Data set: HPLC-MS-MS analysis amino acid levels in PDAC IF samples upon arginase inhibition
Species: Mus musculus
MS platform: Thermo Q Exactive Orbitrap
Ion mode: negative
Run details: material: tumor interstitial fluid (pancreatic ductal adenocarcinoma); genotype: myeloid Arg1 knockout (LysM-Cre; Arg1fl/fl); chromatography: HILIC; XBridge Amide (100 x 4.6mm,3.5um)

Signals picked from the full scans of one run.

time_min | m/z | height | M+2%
8.19 | 283.0299 | 1.1e5 | -
8.19 | 266.0549 | 1.1e5 | -
8.19 | 311.0985 | 1.1e5 | -
8.19 | 255.0724 | 9.2e4 | -
8.19 | 222.1110 | 9.0e4 | -
8.19 | 189.0769 | 6.2e4 | -
8.19 | 217.1161 | 4.3e4 | -
8.19 | 85.0048 | 3.9e4 | -
8.22 | 309.0828 | 6.3e5 | -
8.22 | 125.0244 | 6.2e5 | -
8.22 | 347.0849 | 5.4e5 | -
8.22 | 209.0304 | 5.3e5 | -
8.22 | 359.1199 | 4.5e5 | -
8.22 | 335.0497 | 4.3e5 | -
8.22 | 222.0619 | 3.9e5 | -
8.22 | 95.0138 | 3.9e5 | -
8.22 | 281.2486 | 3.6e5 | -
8.22 | 366.1097 | 3.5e5 | -
8.22 | 264.0579 | 3.3e5 | -
8.22 | 168.0187 | 2.8e5 | -
8.22 | 341.1093 | 1.9e5 | -
8.22 | 310.1508 | 9.8e4 | -
8.22 | 97.0293 | 9.7e4 | -
8.22 | 326.0584 | 9.6e4 | -
8.22 | 134.9436 | 9.1e4 | -
8.22 | 396.1100 | 8.1e4 | -
8.22 | 140.9862 | 8.0e4 | -
8.22 | 282.1195 | 8.0e4 | -
8.22 | 317.1684 | 7.5e4 | -
8.22 | 435.0319 | 5.8e4 | -
8.22 | 162.0773 | 5.3e4 | -
8.22 | 158.9952 | 5.2e4 | -
8.22 | 217.0123 | 5.0e4 | -
8.22 | 261.0595 | 4.8e4 | -
8.24 | 102.0559 | 5.8e5 | -
8.24 | 99.0450 | 2.3e5 | -
8.24 | 107.0349 | 1.5e5 | -
8.24 | 205.0528 | 1.4e5 | -
8.24 | 116.9286 | 8.6e4 | -
8.24 | 254.9681 | 7.3e4 | -
8.24 | 81.0348 | 5.9e4 | -
8.24 | 222.0703 | 5.8e4 | -
8.24 | 302.1492 | 5.7e4 | -
8.24 | 185.0822 | 5.4e4 | -
8.24 | 304.2365 | 5.3e4 | -
8.24 | 159.0775 | 5.1e4 | -
8.27 | 120.0125 | 4.9e5 | -
8.27 | 207.0510 | 3.6e5 | -
8.27 | 371.0837 | 3.4e5 | -
8.27 | 300.0760 | 3.3e5 | -
8.27 | 218.0672 | 2.9e5 | -
8.27 | 124.0194 | 2.9e5 | -
8.27 | 187.1092 | 1.3e5 | -
8.27 | 161.0386 | 1.3e5 | -
8.27 | 179.1229 | 1.2e5 | -
8.27 | 304.0833 | 1.1e5 | -
8.27 | 294.0290 | 9.6e4 | -
8.27 | 215.1207 | 9.2e4 | -
8.27 | 137.0357 | 9.0e4 | -
8.27 | 286.0604 | 8.9e4 | -
8.27 | 325.1144 | 7.6e4 | -
8.27 | 152.9863 | 7.3e4 | -
8.29 | 132.9464 | 2.9e5 | -
8.29 | 157.9943 | 2.8e5 | -
8.29 | 238.0934 | 2.6e5 | -
8.29 | 143.0718 | 1.2e5 | -
8.29 | 193.0356 | 1.2e5 | -
8.29 | 172.9581 | 1.2e5 | -
8.29 | 238.9940 | 1.1e5 | -
8.29 | 101.0204 | 1.0e5 | -
8.29 | 227.2016 | 9.3e4 | -
8.29 | 129.0741 | 7.9e4 | -
8.29 | 197.0221 | 7.3e4 | -
8.29 | 104.0354 | 7.0e4 | -
8.29 | 130.9987 | 6.5e4 | -
8.31 | 125.9002 | 1.2e5 | -
8.31 | 94.9250 | 8.6e4 | -
8.31 | 178.0758 | 7.7e4 | -
8.31 | 128.0403 | 3.5e4 | -
8.34 | 221.0666 | 4.9e5 | -
8.34 | 197.0067 | 1.6e5 | -
8.34 | 245.1141 | 1.2e5 | -
8.34 | 383.1004 | 1.0e5 | -
8.34 | 429.1264 | 8.1e4 | -
8.34 | 223.9969 | 7.7e4 | -
8.34 | 204.0516 | 6.1e4 | -
8.34 | 208.9346 | 5.3e4 | -
8.36 | 188.0566 | 9.2e5 | -
8.36 | 127.0013 | 7.4e5 | -
8.36 | 375.1148 | 5.3e5 | -
8.36 | 158.9891 | 4.1e5 | -
8.36 | 89.0557 | 3.0e5 | -
8.36 | 88.9944 | 2.9e5 | -
8.36 | 288.0759 | 2.4e5 | -
8.36 | 212.9809 | 9.2e4 | -
8.36 | 156.9978 | 9.0e4 | -
8.36 | 116.9346 | 6.7e4 | -
8.36 | 108.9019 | 5.8e4 | -
8.36 | 158.0616 | 4.5e4 | -
8.39 | 308.0988 | 6.2e5 | -
8.39 | 92.0476 | 6.2e5 | -
8.39 | 297.0829 | 5.6e5 | -
8.39 | 158.9118 | 1.3e5 | -
8.39 | 160.9115 | 1.2e5 | -
8.39 | 135.9711 | 1.0e5 | -
8.39 | 156.0015 | 9.9e4 | -
8.39 | 136.9913 | 9.4e4 | -
8.39 | 149.9946 | 6.7e4 | -
8.39 | 435.1362 | 6.5e4 | -
8.39 | 66.0178 | 6.1e4 | -
8.39 | 207.0145 | 5.4e4 | -
8.39 | 100.0038 | 4.9e4 | -
8.39 | 140.0353 | 4.5e4 | -
8.39 | 130.0415 | 3.0e4 | -
8.41 | 117.0331 | 2.5e5 | -
8.41 | 214.9966 | 8.6e4 | -
8.41 | 134.8654 | 7.2e4 | -
8.41 | 117.2809 | 7.2e4 | -
8.41 | 195.0656 | 6.9e4 | -
8.41 | 150.0398 | 3.7e4 | -
8.43 | 127.0013 | 5.8e5 | -
8.43 | 199.0225 | 1.7e5 | -
8.43 | 387.0784 | 1.6e5 | -
8.43 | 391.1097 | 1.5e5 | -
8.43 | 194.9768 | 1.3e5 | -
8.43 | 195.1504 | 1.1e5 | -
8.43 | 195.1230 | 1.0e5 | -
8.43 | 136.8918 | 6.0e4 | -
8.43 | 174.9779 | 6.0e4 | -
8.43 | 127.8975 | 6.0e4 | -
8.43 | 335.0603 | 5.6e4 | -
8.43 | 73.0125 | 4.7e4 | -
8.43 | 384.0791 | 3.6e4 | -
8.46 | 309.0464 | 4.5e5 | -
8.46 | 173.0931 | 4.1e5 | -
8.46 | 132.0666 | 3.6e5 | -
8.46 | 291.0358 | 2.3e5 | -
8.46 | 134.8947 | 1.5e5 | -
8.46 | 63.9624 | 1.4e5 | -
8.46 | 310.1256 | 1.4e5 | -
8.46 | 132.8680 | 1.3e5 | -
8.46 | 125.9001 | 1.1e5 | -
8.46 | 268.1038 | 9.8e4 | -
8.46 | 143.0212 | 9.6e4 | -
8.46 | 278.1246 | 7.5e4 | -
8.46 | 110.0084 | 7.3e4 | -
8.46 | 64.9702 | 4.5e4 | -
8.46 | 156.0052 | 4.5e4 | -
8.46 | 73.0067 | 3.9e4 | -
8.46 | 157.1235 | 3.8e4 | -
8.48 | 146.0823 | 7.7e5 | -
8.48 | 186.0175 | 3.8e5 | -
8.48 | 196.0745 | 1.9e5 | -
8.48 | 156.9124 | 1.1e5 | -
8.48 | 257.0280 | 9.9e4 | -
8.48 | 147.0226 | 9.2e4 | -
8.48 | 88.0492 | 8.9e4 | -
8.48 | 203.9947 | 8.6e4 | -
8.48 | 246.0296 | 8.1e4 | -
8.48 | 116.7586 | 7.6e4 | -
8.48 | 231.0624 | 6.7e4 | -
8.48 | 180.0878 | 6.7e4 | -
8.48 | 306.0471 | 5.9e4 | -
8.48 | 88.8516 | 5.5e4 | -
8.48 | 357.1043 | 5.3e4 | -
8.48 | 190.0247 | 4.9e4 | -
8.48 | 222.0986 | 4.6e4 | -
8.48 | 166.9840 | 3.9e4 | -
8.48 | 136.8631 | 3.6e4 | -
8.48 | 327.2329 | 3.3e4 | -
8.48 | 157.0620 | 3.2e4 | -
8.51 | 170.0435 | 5.2e5 | -
8.51 | 117.0660 | 4.1e5 | -
8.51 | 257.0432 | 3.6e5 | -
8.51 | 117.1521 | 3.2e5 | -
8.51 | 117.0262 | 2.8e5 | -
8.51 | 116.8859 | 2.5e5 | -
8.51 | 117.0347 | 2.5e5 | -
8.51 | 88.9360 | 1.7e5 | -
8.51 | 206.1033 | 1.5e5 | -
8.51 | 249.1454 | 1.1e5 | -
8.51 | 261.0728 | 7.6e4 | -
8.51 | 250.1295 | 6.9e4 | -
8.51 | 116.4324 | 4.3e4 | -
8.53 | 212.0653 | 5.5e5 | -
8.53 | 228.0392 | 3.9e5 | -
8.53 | 166.0389 | 3.7e5 | -
8.53 | 291.1674 | 3.3e5 | -
8.53 | 299.0875 | 2.4e5 | -
8.53 | 125.0011 | 2.4e5 | -
8.53 | 89.0154 | 2.2e5 | -
8.53 | 283.1135 | 2.1e5 | -
8.53 | 188.0207 | 1.7e5 | -
8.53 | 89.0347 | 1.7e5 | -
8.53 | 365.1360 | 1.6e5 | -
8.53 | 91.0442 | 1.3e5 | -
8.53 | 184.0283 | 1.1e5 | -
8.53 | 392.2014 | 1.0e5 | -
8.53 | 241.0919 | 7.9e4 | -
8.53 | 167.8777 | 6.6e4 | -
